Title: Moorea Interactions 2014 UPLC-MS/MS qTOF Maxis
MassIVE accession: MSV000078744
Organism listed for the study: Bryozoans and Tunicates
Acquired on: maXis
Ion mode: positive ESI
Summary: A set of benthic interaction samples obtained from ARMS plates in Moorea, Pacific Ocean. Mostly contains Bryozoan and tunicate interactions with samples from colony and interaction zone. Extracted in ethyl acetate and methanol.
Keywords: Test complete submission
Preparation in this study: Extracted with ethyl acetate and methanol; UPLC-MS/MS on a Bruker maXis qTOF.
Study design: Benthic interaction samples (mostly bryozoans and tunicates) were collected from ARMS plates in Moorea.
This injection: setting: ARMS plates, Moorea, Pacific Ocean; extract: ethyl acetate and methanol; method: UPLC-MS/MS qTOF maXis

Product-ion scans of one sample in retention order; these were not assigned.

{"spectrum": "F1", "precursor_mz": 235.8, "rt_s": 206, "x": [45.9, 73.6, 111.9, 112.5, 134.8, 141.1, 152.8, 168.8, 168.8, 170.8, 171.8, 180.8, 183.8, 186.0, 191.8, 198.8, 200.8, 209.8, 209.9, 214.8, 216.8, 218.8], "height": [46, 46, 44, 50, 63, 53, 46, 46, 74, 63, 54, 42, 43, 42, 48, 100, 43, 58, 42, 46, 46, 61]}

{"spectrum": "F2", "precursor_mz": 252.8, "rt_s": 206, "x": [81.6, 88.0, 108.0, 136.9, 139.9, 166.8, 184.8, 192.3, 192.7, 198.4, 198.7, 198.8, 200.8, 204.8, 205.8, 216.8, 216.8, 232.8, 234.8, 235.8, 240.7, 252.7], "height": [50, 39, 34, 33, 34, 45, 37, 35, 36, 36, 38, 100, 38, 41, 45, 55, 34, 33, 75, 33, 83, 60]}

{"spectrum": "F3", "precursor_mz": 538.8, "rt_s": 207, "x": [107.9, 176.9, 224.8, 280.2, 312.2, 318.8, 330.2, 334.7, 354.8, 359.0, 376.1, 397.6, 410.5, 410.6, 415.2, 424.1, 428.5, 453.8, 460.7, 472.4, 536.9, 538.8], "height": [20, 20, 23, 27, 22, 24, 27, 26, 22, 24, 20, 21, 32, 26, 23, 20, 34, 24, 25, 25, 21, 100]}

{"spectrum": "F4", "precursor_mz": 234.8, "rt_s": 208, "x": [95.4, 97.9, 110.2, 117.2, 122.0, 127.9, 138.9, 150.8, 160.8, 162.9, 168.8, 186.8, 191.8, 193.8, 198.8, 198.8, 200.8, 206.8, 208.8, 212.1, 216.8, 234.8], "height": [54, 50, 51, 43, 49, 59, 42, 41, 57, 41, 42, 49, 54, 46, 77, 100, 39, 38, 48, 57, 84, 53]}

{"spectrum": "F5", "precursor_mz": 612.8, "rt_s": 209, "x": [214.7, 228.9, 278.7, 314.7, 345.0, 413.1, 414.5, 431.5, 437.6, 459.5, 467.0, 468.5, 482.4, 514.4, 515.3, 516.4, 522.4, 545.8, 609.8, 610.6, 610.8, 612.8], "height": [33, 15, 23, 48, 15, 30, 48, 38, 20, 32, 38, 21, 31, 30, 26, 35, 16, 25, 27, 29, 30, 100]}

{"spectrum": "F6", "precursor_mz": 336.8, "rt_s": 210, "x": [139.9, 157.0, 170.8, 177.0, 214.8, 221.7, 225.0, 244.7, 249.7, 250.7, 250.9, 254.7, 258.7, 276.7, 286.7, 291.4, 294.7, 297.7, 298.1, 304.7, 319.7, 330.7], "height": [44, 40, 50, 50, 43, 71, 45, 44, 50, 52, 42, 54, 49, 100, 58, 46, 47, 47, 50, 49, 46, 43]}

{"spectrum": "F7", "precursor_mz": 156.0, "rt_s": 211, "x": [69.4, 88.9, 97.9, 98.9, 106.9, 106.9, 115.9, 116.8, 116.8, 124.9, 133.9, 134.8, 139.0, 142.9, 148.8, 152.4, 152.8], "height": [6, 33, 40, 51, 95, 45, 22, 45, 31, 100, 43, 78, 15, 35, 42, 26, 50]}

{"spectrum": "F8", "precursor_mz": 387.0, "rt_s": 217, "x": [94.7, 134.8, 156.3, 173.7, 178.0, 179.0, 190.9, 205.0, 206.0, 236.7, 258.9, 264.7, 266.9, 300.7, 312.6, 312.6, 318.6, 319.8, 328.0, 336.6, 364.6, 377.6], "height": [10, 11, 9, 9, 45, 10, 10, 100, 16, 10, 9, 11, 10, 10, 15, 10, 10, 10, 12, 10, 13, 9]}

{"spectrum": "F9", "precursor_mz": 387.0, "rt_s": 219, "x": [107.3, 122.7, 154.9, 156.0, 178.0, 185.8, 196.0, 202.6, 204.8, 205.0, 206.0, 212.8, 235.2, 238.9, 246.7, 251.8, 266.9, 273.6, 289.2, 300.7, 330.7, 368.6], "height": [6, 7, 6, 6, 16, 7, 12, 6, 6, 100, 9, 6, 6, 6, 6, 6, 6, 7, 6, 6, 7, 6]}

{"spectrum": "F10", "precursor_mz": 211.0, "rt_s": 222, "x": [91.3, 97.9, 98.9, 115.9, 124.9, 133.9, 134.4, 134.8, 142.9, 143.9, 150.8, 152.8, 154.8, 158.8, 160.8, 163.8, 168.9, 182.8, 186.8, 193.0, 194.3, 195.8], "height": [49, 48, 53, 56, 55, 100, 57, 50, 55, 61, 54, 52, 49, 84, 56, 55, 48, 61, 50, 50, 54, 54]}

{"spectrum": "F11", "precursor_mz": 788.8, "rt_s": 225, "x": [133.0, 133.8, 134.0, 219.0, 234.9, 379.6, 464.5, 477.9, 541.3, 548.4, 559.4, 563.3, 631.3, 636.3, 640.2, 650.2, 668.2, 696.0, 696.2, 722.8, 788.8], "height": [34, 20, 23, 39, 22, 37, 31, 31, 26, 18, 49, 29, 25, 20, 39, 32, 30, 5, 9, 20, 100]}

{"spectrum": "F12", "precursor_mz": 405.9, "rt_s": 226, "x": [47.8, 133.0, 144.0, 177.0, 177.8, 205.0, 220.9, 224.9, 240.9, 309.7, 326.8, 337.1, 340.5, 341.6, 354.6, 370.5, 370.7, 374.2, 402.9, 403.4, 405.7, 405.9], "height": [10, 11, 11, 10, 10, 12, 11, 16, 10, 11, 13, 14, 11, 11, 10, 11, 12, 15, 19, 12, 11, 100]}

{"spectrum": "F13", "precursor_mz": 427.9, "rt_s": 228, "x": [142.0, 144.0, 155.0, 166.5, 178.9, 223.9, 224.9, 225.9, 283.9, 296.7, 298.2, 301.2, 304.4, 310.7, 324.0, 350.0, 372.6, 388.6, 389.0, 398.2, 425.9, 427.9], "height": [13, 19, 13, 12, 13, 14, 60, 13, 12, 15, 14, 14, 14, 16, 13, 15, 13, 15, 13, 16, 14, 100]}

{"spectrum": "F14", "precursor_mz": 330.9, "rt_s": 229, "x": [48.4, 109.0, 194.1, 196.3, 209.9, 231.7, 232.9, 244.7, 244.9, 245.2, 247.3, 248.7, 248.9, 279.6, 289.9, 290.7, 294.7, 312.6, 313.0, 328.9, 328.9, 330.9], "height": [34, 23, 10, 7, 32, 32, 15, 21, 12, 23, 8, 50, 28, 52, 34, 43, 41, 25, 27, 36, 37, 100]}

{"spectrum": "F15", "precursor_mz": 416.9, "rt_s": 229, "x": [111.8, 119.0, 200.9, 216.9, 281.7, 282.7, 287.7, 287.9, 295.7, 308.6, 316.7, 322.7, 326.7, 333.6, 333.7, 338.6, 346.6, 356.0, 363.7, 368.6, 414.9, 415.0], "height": [96, 82, 72, 63, 66, 64, 100, 63, 67, 90, 67, 70, 94, 67, 76, 66, 73, 67, 66, 87, 78, 69]}

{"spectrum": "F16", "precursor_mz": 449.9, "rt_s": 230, "x": [133.0, 144.0, 166.0, 216.9, 276.9, 291.7, 304.2, 319.7, 337.0, 338.6, 348.4, 360.8, 383.2, 390.5, 392.6, 403.0, 410.8, 413.8, 414.5, 418.6, 446.0, 449.9], "height": [13, 8, 9, 7, 7, 8, 7, 8, 7, 10, 9, 6, 7, 7, 7, 8, 9, 7, 9, 9, 7, 100]}

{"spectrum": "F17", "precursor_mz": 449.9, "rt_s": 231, "x": [89.0, 164.9, 178.0, 262.7, 277.7, 299.7, 314.9, 318.6, 326.7, 332.8, 351.5, 356.8, 362.1, 366.6, 374.9, 376.5, 400.5, 414.6, 422.5, 449.8, 449.9, 449.9], "height": [16, 12, 13, 14, 13, 17, 13, 15, 14, 12, 13, 12, 15, 15, 15, 16, 13, 14, 13, 14, 100, 12]}

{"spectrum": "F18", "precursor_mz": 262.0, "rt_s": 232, "x": [101.9, 102.0, 117.1, 120.9, 136.8, 146.0, 146.8, 155.8, 162.9, 170.8, 182.8, 196.8, 198.8, 200.0, 214.7, 214.8, 218.8, 234.8, 236.8, 238.8, 254.7, 262.0], "height": [45, 61, 39, 42, 59, 44, 45, 51, 41, 53, 43, 40, 54, 46, 58, 58, 56, 100, 53, 41, 49, 51]}

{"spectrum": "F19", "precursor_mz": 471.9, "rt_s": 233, "x": [144.0, 157.0, 216.9, 270.6, 283.7, 292.7, 324.8, 330.7, 349.6, 356.6, 357.6, 368.6, 370.6, 389.0, 407.0, 412.9, 468.8, 468.9, 469.4, 469.9, 471.7, 471.9], "height": [14, 11, 10, 15, 10, 10, 13, 10, 10, 10, 10, 10, 10, 10, 11, 10, 11, 13, 14, 10, 13, 100]}

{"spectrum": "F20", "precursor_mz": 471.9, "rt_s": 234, "x": [144.0, 164.8, 166.0, 177.0, 187.9, 201.9, 249.9, 276.6, 309.1, 323.1, 328.7, 341.6, 342.6, 369.3, 403.9, 410.5, 412.9, 446.5, 456.5, 458.4, 471.7, 471.9], "height": [18, 16, 21, 15, 19, 15, 17, 15, 16, 20, 17, 18, 17, 14, 14, 15, 17, 17, 17, 14, 17, 100]}

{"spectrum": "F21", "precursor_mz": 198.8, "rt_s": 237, "x": [54.6, 69.9, 89.9, 95.0, 105.0, 108.4, 116.8, 120.9, 122.8, 135.0, 138.8, 140.8, 148.8, 151.0, 156.8, 158.8, 168.8, 173.5, 174.8, 176.8, 177.3, 193.8], "height": [23, 30, 27, 33, 28, 25, 30, 49, 53, 37, 93, 27, 30, 27, 93, 100, 23, 36, 68, 72, 23, 36]}

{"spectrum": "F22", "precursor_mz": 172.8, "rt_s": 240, "x": [73.8, 83.5, 88.9, 99.4, 106.9, 120.9, 121.9, 124.5, 125.9, 130.0, 134.8, 137.9, 138.0, 138.8, 142.9, 145.0, 145.8, 149.8, 152.8, 156.8, 170.8, 170.9], "height": [47, 47, 48, 54, 59, 46, 60, 55, 63, 63, 76, 45, 63, 100, 73, 60, 55, 49, 44, 98, 43, 57]}

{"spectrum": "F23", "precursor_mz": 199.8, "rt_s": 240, "x": [45.8, 75.1, 89.1, 98.9, 104.8, 116.9, 120.9, 122.8, 129.2, 138.9, 139.8, 140.8, 142.8, 156.8, 158.8, 174.8, 174.8, 175.8, 175.8, 176.8, 177.8, 178.8], "height": [34, 38, 51, 33, 48, 36, 36, 77, 39, 85, 36, 37, 31, 81, 86, 38, 100, 64, 44, 35, 44, 38]}

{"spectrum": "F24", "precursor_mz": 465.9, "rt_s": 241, "x": [167.0, 173.0, 189.0, 209.0, 217.0, 225.0, 227.0, 272.7, 280.6, 281.7, 290.7, 303.6, 303.9, 315.6, 319.0, 329.6, 330.1, 335.1, 337.0, 347.6, 365.9, 411.9], "height": [40, 59, 38, 80, 40, 44, 45, 53, 39, 44, 47, 46, 59, 41, 100, 51, 46, 41, 77, 48, 40, 44]}

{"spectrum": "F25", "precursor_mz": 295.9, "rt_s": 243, "x": [69.1, 95.0, 130.5, 151.7, 156.3, 168.0, 177.6, 190.7, 212.7, 214.7, 216.8, 218.7, 231.9, 233.7, 243.7, 260.7, 260.7, 270.2], "height": [38, 34, 31, 13, 24, 100, 39, 23, 43, 30, 26, 44, 28, 38, 44, 30, 43, 25]}

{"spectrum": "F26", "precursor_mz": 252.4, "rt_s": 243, "x": [47.0, 115.0, 117.0, 127.9, 138.8, 148.9, 163.8, 167.9, 174.8, 180.9, 192.9, 193.0, 196.8, 198.8, 212.7, 213.8, 216.8, 234.2, 234.8, 235.7, 237.8, 252.8], "height": [22, 20, 28, 22, 18, 25, 28, 24, 25, 18, 19, 25, 23, 38, 25, 20, 18, 20, 100, 19, 21, 26]}

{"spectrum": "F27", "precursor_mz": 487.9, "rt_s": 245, "x": [102.0, 236.7, 276.7, 317.1, 320.6, 349.8, 355.6, 361.8, 361.9, 368.6, 375.9, 378.6, 391.5, 392.5, 415.0, 418.8, 428.5, 430.5, 451.9, 454.6, 468.9, 487.9], "height": [55, 58, 39, 42, 48, 44, 42, 45, 40, 43, 50, 59, 41, 61, 41, 48, 78, 41, 45, 45, 59, 100]}

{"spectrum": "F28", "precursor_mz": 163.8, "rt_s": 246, "x": [54.5, 54.7, 87.9, 90.9, 101.2, 105.0, 107.0, 107.9, 113.9, 115.9, 116.4, 118.8, 124.9, 125.4, 133.9, 134.0, 134.8, 135.8, 140.9, 142.9, 144.9, 152.8], "height": [38, 30, 42, 41, 50, 35, 48, 52, 47, 100, 52, 67, 55, 45, 48, 36, 33, 29, 63, 63, 39, 54]}

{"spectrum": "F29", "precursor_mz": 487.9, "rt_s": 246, "x": [174.9, 180.9, 219.9, 249.9, 276.7, 300.7, 302.9, 320.8, 332.6, 340.7, 343.6, 346.7, 363.8, 367.8, 394.5, 411.5, 413.9, 430.5, 430.9, 446.5, 485.9, 487.9], "height": [34, 34, 31, 29, 29, 30, 32, 29, 31, 30, 29, 29, 39, 39, 35, 29, 32, 29, 32, 41, 32, 100]}

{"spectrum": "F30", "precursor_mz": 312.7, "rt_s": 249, "x": [63.5, 121.0, 132.0, 151.9, 160.5, 189.4, 190.9, 229.9, 245.9, 250.9, 252.9, 260.7, 263.7, 269.7, 276.7, 277.7, 291.7, 292.7, 294.6, 294.7, 310.9, 313.0], "height": [39, 42, 38, 40, 37, 47, 52, 47, 37, 48, 41, 56, 41, 51, 38, 51, 51, 44, 39, 100, 55, 37]}
